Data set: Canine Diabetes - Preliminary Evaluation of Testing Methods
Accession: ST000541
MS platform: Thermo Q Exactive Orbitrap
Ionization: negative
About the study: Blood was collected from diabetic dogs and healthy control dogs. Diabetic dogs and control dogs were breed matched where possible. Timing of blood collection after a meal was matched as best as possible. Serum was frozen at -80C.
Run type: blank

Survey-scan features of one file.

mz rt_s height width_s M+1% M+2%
116.8954 875 1.2e5 9 - -
90.9805 875 3.7e4 4 - -
332.8463 875 2.6e4 3 - -
184.0721 875 2.4e4 3 - -
277.1444 875 2.0e4 2 - -
200.0940 875 2.3e4 2 - -
185.0831 876 2.6e4 2 - -
212.0942 876 2.2e4 2 - -
126.0671 876 2.1e4 2 - -
200.0578 876 2.5e4 3 - -
116.9618 876 1.1e5 2 - -
833.6082 876 6.0e4 72 - -
288.8367 876 2.4e4 1 - -
123.0315 876 2.2e4 2 - -
295.2277 876 2.5e4 2 - -
175.8873 877 2.4e4 2 - -
851.5641 877 2.1e4 3 - -
221.8004 877 2.0e4 6 - -
843.5504 877 2.5e4 2 - -
839.5999 877 3.3e4 12 - -
130.8779 877 2.4e4 4 - -
846.5655 877 2.2e4 2 - -
82.9536 878 6.7e4 119 - -
135.9026 878 2.6e4 4 - -
252.1001 878 2.0e4 2 - -
127.0148 878 1.4e5 1 - -
123.0200 878 1.4e5 1 - -
153.0306 878 1.3e5 1 - -
155.0462 878 1.2e5 1 - -
144.0304 878 1.2e5 1 - -
114.0196 878 1.1e5 1 - -
126.0310 878 1.1e5 1 - -
126.0198 878 1.1e5 1 - -
132.0305 878 9.6e4 2 - -
129.0307 878 9.4e4 1 - -
166.0621 878 9.1e4 1 - -
131.0454 878 9.0e4 1 - -
168.0413 878 8.9e4 2 - -
154.0622 878 8.5e4 1 - -
128.0354 878 8.5e4 1 - -
116.0354 878 7.7e4 1 - -
143.0462 878 7.6e4 1 - -
179.0575 878 7.4e4 1 - -
137.0355 878 7.3e4 1 - -
193.0729 878 6.2e4 1 - -
112.0042 878 6.2e4 1 - -
170.0568 878 6.1e4 2 - -
146.0470 878 5.8e4 2 - -
182.0569 878 5.6e4 1 - -
178.0621 878 5.5e4 1 - -
135.0202 878 5.4e4 1 - -
139.0511 878 5.1e4 1 - -
173.0570 878 5.1e4 2 - -
209.0678 878 4.9e4 2 - -
176.0464 878 4.8e4 2 - -
171.9105 878 4.7e4 1 - -
96.0087 878 4.5e4 2 - -
110.0248 878 4.2e4 4 - -
174.0418 878 4.1e4 2 - -
157.0616 878 4.1e4 2 - -
162.0310 878 4.0e4 1 - -
176.0577 878 4.0e4 1 - -
205.0731 878 3.9e4 1 - -
184.0720 878 3.8e4 2 - -
167.0574 878 3.8e4 2 - -
138.0308 878 3.8e4 2 - -
200.0673 878 3.8e4 2 - -
196.0725 878 3.7e4 1 - -
115.0147 878 3.6e4 1 - -
168.0777 878 3.6e4 4 - -
240.0615 878 3.5e4 1 - -
126.0670 878 3.5e4 2 - -
158.0556 878 3.4e4 2 - -
151.0139 878 3.2e4 2 - -
187.0733 878 3.0e4 1 - -
72.9925 878 2.9e4 3 - -
112.0404 878 2.9e4 2 - -
200.0578 878 2.6e4 2 - -
211.0737 878 2.4e4 2 - -
214.0835 878 2.2e4 1 - -
920.5633 878 4.5e4 41 - -
838.5988 879 5.5e4 84 - -
176.8592 879 3.3e4 5 - -
187.0978 879 2.5e4 3 - -
812.5812 880 3.8e4 49 - -
337.2053 880 2.5e4 3 - -
102.9328 880 1.3e5 33 - -
895.5508 880 5.3e4 85 - -
340.8592 880 2.9e4 3 - -
901.5046 880 2.9e4 3 - -
189.0417 880 2.2e4 2 - -
116.9615 881 1.2e5 6 14 -
141.0207 881 4.0e4 2 - -
118.0046 881 3.0e4 1 - -
83.9301 881 2.6e4 3 - -
156.0312 881 2.3e4 3 - -
137.0549 881 2.2e4 2 - -
112.0154 881 2.2e4 3 - -
840.5818 881 2.5e4 1 - -
96.0326 881 2.8e4 3 - -
